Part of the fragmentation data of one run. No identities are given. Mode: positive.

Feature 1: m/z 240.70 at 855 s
M/Z	I [%]
69.0689	3
84.9590	8
85.9714	11
86.0955	17
100.0738	4
130.9580	3
148.9605	71
149.9612	10
150.9579	14
153.8903	2
162.9717	4
163.9843	100
164.9843	14
165.9803	20
166.9200	2
167.9178	2
168.9135	7
174.0045	6
174.9458	2
196.0607	32
202.1035	2
218.0303	34

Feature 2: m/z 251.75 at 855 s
M/Z	I [%]
90.9023	7
100.0743	16
114.0899	8
119.9155	33
120.9227	14
121.9111	14
124.9977	9
134.9458	44
136.9332	9
153.8919	65
155.8907	44
157.8886	16
168.9140	83
170.9137	100
172.9106	49
174.0042	27
174.9063	12
196.0614	85
218.0301	72
219.0315	12
220.0259	15
234.0063	41

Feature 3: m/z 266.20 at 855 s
M/Z	I [%]
70.0648	17
79.0199	3
100.0747	3
101.9485	8
103.0530	12
116.0693	45
117.0205	5
117.0710	2
118.9224	5
120.0796	100
121.0821	9
133.9465	6
134.9403	6
136.9350	3
136.9537	2
179.9607	4
180.9807	4
195.9432	3
196.0610	12
196.9742	3
249.9779	3
251.9765	3

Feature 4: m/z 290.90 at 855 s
M/Z	I [%]
55.0539	2
72.0807	48
73.0828	2
86.0955	11
118.9203	1
129.1019	100
130.1031	7
132.0999	7
133.9462	2
136.9190	2
136.9645	2
138.9616	1
151.9407	2
157.0955	7
188.0681	3
196.0607	5
214.9780	1
218.0327	6

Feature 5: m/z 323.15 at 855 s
M/Z	I [%]
86.0955	14
100.0744	12
101.9487	17
120.0794	14
148.9595	16
152.9425	58
154.9399	22
163.9840	72
165.9824	12
170.9143	30
172.9106	22
173.1275	13
179.9614	57
196.0611	100
218.0302	61
220.0271	12
234.0077	47
241.9954	19
249.9796	29
251.9792	39
253.9748	17
296.0438	17

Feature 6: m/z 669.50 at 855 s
M/Z	I [%]
86.0956	9
120.0793	14
129.1007	30
132.0994	9
157.0970	35
196.0616	100
197.0642	7
218.0378	22
234.0148	38
263.1343	10
288.1875	36
292.1244	8
391.1153	13
413.0848	32
414.0858	8
415.0790	8
429.0630	19
445.0310	9
447.0298	9
466.2203	9
483.2404	22
550.2518	9

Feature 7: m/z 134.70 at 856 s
M/Z	I [%]
50.9719	37
55.9338	9
57.9337	11
58.9877	100
61.0100	8
62.0178	9
62.9894	92
72.9360	23
73.9740	13
74.9772	44
75.9795	14
78.0125	10
81.9888	25
82.9906	56
84.9574	12
85.9606	12
86.9566	9
101.9967	12
102.9677	9
102.9969	9
103.9931	7
104.9663	10

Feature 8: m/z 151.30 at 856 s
M/Z	I [%]
55.9334	15
57.9340	39
59.9298	20
61.0101	10
61.9272	5
62.0183	7
62.9879	16
70.9405	6
71.9279	7
72.9362	100
74.9334	11
84.0435	8
87.9048	18
102.9281	28
116.9060	8
117.9138	10
120.9241	6
122.9187	5
130.9482	6
132.9374	8
135.0269	8
135.9261	6

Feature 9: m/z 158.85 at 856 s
M/Z	I [%]
55.0558	2
56.0492	2
56.9637	3
57.9342	5
58.0646	7
59.9295	3
61.0098	13
62.0179	4
62.9892	5
63.9971	57
65.9932	2
72.0794	4
79.0204	100
80.0238	2
81.0150	4
100.0752	4
105.8982	1
119.9161	10
120.9229	4
121.9102	2
135.9456	4
146.9393	2

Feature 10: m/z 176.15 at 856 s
M/Z	I [%]
55.9342	9
56.9409	9
57.9340	8
58.9868	4
61.0105	5
63.9958	4
70.0638	6
72.9358	12
79.0203	24
94.8964	4
101.0019	100
101.9200	13
101.9479	5
101.9980	7
102.9279	5
118.9222	5
119.9211	6
120.9265	6
121.9113	5
130.0603	4
132.9399	7
134.9538	44

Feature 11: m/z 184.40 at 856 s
M/Z	I [%]
56.0490	5
57.9348	3
70.0635	4
79.0200	18
84.9586	7
91.0533	7
100.0733	5
100.9884	6
101.9962	3
102.9145	8
102.9691	11
103.9385	4
104.9298	3
108.0279	10
118.9998	16
130.9512	22
144.9659	3
174.0044	100
175.0053	9
176.0009	5
179.0008	6
181.9525	6

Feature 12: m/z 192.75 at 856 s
M/Z	I [%]
56.0493	12
56.9638	4
57.0574	5
61.0094	5
70.0651	25
72.9360	7
79.0206	7
84.0793	4
86.0595	5
87.0671	6
100.0751	100
100.9120	5
108.0098	6
114.0899	29
118.9224	9
119.9168	7
146.9398	3
152.0348	15
174.0049	8
175.0043	9
176.0012	10
189.9821	22

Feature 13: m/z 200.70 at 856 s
M/Z	I [%]
56.0490	10
57.9336	47
59.9284	14
70.0654	22
72.9356	18
79.0197	23
100.0743	95
101.0778	48
105.9011	9
114.0872	17
115.0936	14
119.9164	38
120.9224	36
121.9111	12
122.9203	15
135.9470	70
137.9406	32
148.9304	10
163.9514	24
165.9462	14
197.0639	100
198.0573	63

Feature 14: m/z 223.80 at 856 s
M/Z	I [%]
61.0104	6
62.0176	4
79.0191	8
87.9812	7
100.0738	5
100.9875	6
103.0048	100
104.0051	13
105.0020	14
126.9577	3
127.9647	12
128.9433	7
130.9584	10
134.9516	5
142.9897	21
146.9937	61
147.9939	10
148.9935	7
174.9512	5
196.0625	12
205.9529	3
218.0277	4

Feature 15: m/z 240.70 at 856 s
M/Z	I [%]
69.0697	3
84.9584	8
85.9708	12
86.0957	16
100.0738	5
102.0902	3
120.0791	2
130.9573	3
148.9603	79
149.9617	11
150.9578	15
153.8904	3
162.9714	3
163.9839	100
164.9849	17
165.9815	20
168.9150	8
174.0045	8
174.9467	4
196.0620	41
218.0296	37
219.0284	2

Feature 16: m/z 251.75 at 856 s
M/Z	I [%]
90.9025	7
100.0739	15
114.0885	8
119.9156	31
120.9234	14
121.9109	11
124.9994	7
134.9464	40
136.9339	10
153.8910	53
155.8898	36
157.8874	12
168.9149	73
170.9139	100
172.9109	54
174.0046	28
174.9081	12
196.0611	83
218.0298	79
219.0317	16
220.0276	16
234.0074	45

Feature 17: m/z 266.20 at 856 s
M/Z	I [%]
70.0650	18
79.0205	2
100.0738	3
101.9484	7
103.0533	12
116.0696	39
117.0201	5
117.0719	2
118.9226	6
120.0799	100
121.0823	9
133.9471	6
134.9388	6
136.9357	2
136.9534	2
179.9607	4
180.9813	5
195.9434	3
196.0614	13
196.9766	2
249.9763	3
251.9787	3

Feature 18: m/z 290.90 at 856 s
M/Z	I [%]
55.0539	2
72.0805	48
73.0839	2
86.0958	11
118.9210	2
129.1013	100
130.1031	6
132.1004	8
133.9461	3
136.9189	3
136.9649	4
138.9617	2
151.9414	2
153.9363	1
157.0956	8
188.0676	2
196.0617	8
197.9350	1
214.9774	2
218.0328	10
219.0314	1
220.0293	1

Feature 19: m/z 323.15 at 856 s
M/Z	I [%]
86.0962	10
100.0743	12
101.9488	18
148.9598	16
152.9430	56
154.9400	18
163.9843	73
164.9839	10
165.9814	14
170.9149	28
172.9107	21
179.9608	55
196.0619	100
218.0309	63
219.0328	15
220.0267	12
234.0069	47
241.9958	22
249.9778	28
251.9784	39
253.9752	18
296.0441	20

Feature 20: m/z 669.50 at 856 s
M/Z	I [%]
86.0960	8
116.0695	7
120.0793	10
129.1010	20
157.0970	24
196.0621	100
197.0648	7
218.0391	23
234.0151	41
263.1354	11
288.1883	26
296.0438	7
391.1160	14
413.0851	33
414.0855	9
415.0820	8
429.0627	21
445.0331	9
447.0321	10
483.2407	15
608.1366	7
624.1176	7

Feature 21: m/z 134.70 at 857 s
M/Z	I [%]
50.9721	34
55.9334	7
57.9336	8
58.9874	100
61.0103	10
62.0186	8
62.9896	95
64.9849	9
72.9364	25
73.9740	12
74.9777	42
75.9800	15
78.0123	10
81.9898	29
82.9920	61
84.9582	14
85.9611	12
86.9557	8
86.9715	9
101.9966	13
102.9690	13
103.9947	8

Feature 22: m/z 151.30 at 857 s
M/Z	I [%]
55.9334	17
56.0487	5
57.9340	32
59.9287	12
61.0102	13
61.9262	5
62.0183	6
62.9888	11
71.9282	9
72.9362	100
74.9346	9
84.0429	5
87.9053	19
102.9287	31
116.9067	9
117.9149	9
120.9246	6
122.9190	5
130.9500	6
132.9402	5
135.0276	9
135.9253	6

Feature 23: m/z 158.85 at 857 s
M/Z	I [%]
56.0499	2
56.9634	3
57.9346	7
58.0638	6
59.9299	2
61.0097	13
62.0177	7
62.9884	4
63.9975	59
65.9918	2
72.0793	2
79.0204	100
80.0229	2
81.0149	5
85.0638	1
100.0732	2
102.9113	1
105.8977	1
119.9164	10
120.9233	5
135.9463	3
146.9425	2

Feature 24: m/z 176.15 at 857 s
M/Z	I [%]
55.9341	14
56.9410	11
57.9330	8
58.9870	6
61.0100	6
70.0642	4
72.9358	17
79.0205	24
100.9130	4
101.0019	100
101.9194	11
101.9482	5
101.9995	9
102.9283	10
102.9969	4
117.0187	4
118.9205	5
120.9215	5
130.0648	4
132.9372	6
134.9548	60
135.9497	5

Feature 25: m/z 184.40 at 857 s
M/Z	I [%]
56.0486	7
57.9345	3
61.0101	3
63.9948	3
70.0633	3
79.0198	14
84.9580	9
91.0515	5
100.0741	4
100.9887	6
102.9119	3
102.9671	11
103.9409	5
108.0276	13
118.9998	12
130.9507	20
145.9714	3
174.0049	100
175.0051	11
176.0002	4
179.0007	5
181.9511	5

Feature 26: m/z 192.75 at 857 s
M/Z	I [%]
56.0493	10
56.9645	3
57.0565	4
61.0099	3
70.0649	22
72.0795	4
72.9363	6
79.0207	6
84.0804	4
86.0597	5
87.0675	6
100.0747	100
100.9127	4
108.0090	6
114.0898	33
118.9229	7
119.9168	5
152.0347	15
174.0066	8
175.0047	5
176.0032	9
189.9821	20

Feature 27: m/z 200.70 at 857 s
M/Z	I [%]
56.0499	20
57.9346	55
59.9301	15
70.0645	23
72.9363	17
79.0188	28
100.0741	80
101.0782	63
105.8999	11
114.0896	15
115.0919	14
119.9165	39
120.9232	44
121.9105	13
122.9188	10
125.9827	10
135.9473	75
137.9413	25
163.9513	31
165.9467	16
197.0624	100
198.0565	87

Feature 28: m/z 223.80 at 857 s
M/Z	I [%]
61.0103	5
62.0167	5
79.0202	11
87.9797	5
100.0744	6
100.9879	6
103.0044	100
104.0040	13
105.0028	14
126.9564	4
127.9653	11
128.9437	7
130.9604	9
134.9551	4
142.9894	27
146.9943	73
147.9953	7
148.9932	9
174.0042	4
174.9473	4
196.0603	14
218.0298	4

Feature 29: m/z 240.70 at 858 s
M/Z	I [%]
84.9584	8
85.9718	12
86.0956	13
100.0730	6
130.9582	3
148.9610	81
149.9602	10
150.9580	15
151.8964	2
153.8914	3
162.9711	4
163.9845	100
164.9843	15
165.9814	20
166.9168	4
167.9165	3
168.9142	8
174.0033	9
174.9494	4
196.0613	37
218.0301	33
220.0219	2

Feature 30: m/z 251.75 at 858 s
M/Z	I [%]
100.0743	16
114.0908	10
119.9154	33
120.9220	13
121.9105	14
134.9413	29
134.9544	12
136.9347	10
153.8910	59
155.8899	42
157.8866	12
168.9143	73
170.9142	100
172.9106	51
174.0045	30
174.9070	14
189.9815	7
196.0613	92
218.0311	86
219.0322	16
220.0282	18
234.0067	50

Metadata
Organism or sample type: Brachypodium distachyon
Mass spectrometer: TripleTOF 6600
Preparation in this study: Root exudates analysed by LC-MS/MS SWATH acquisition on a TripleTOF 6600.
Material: root exudate
Method: LC-MS/MS SWATH, TripleTOF 6600
Project: Brachypodium distachyon root exudates and untargeted metabolomics
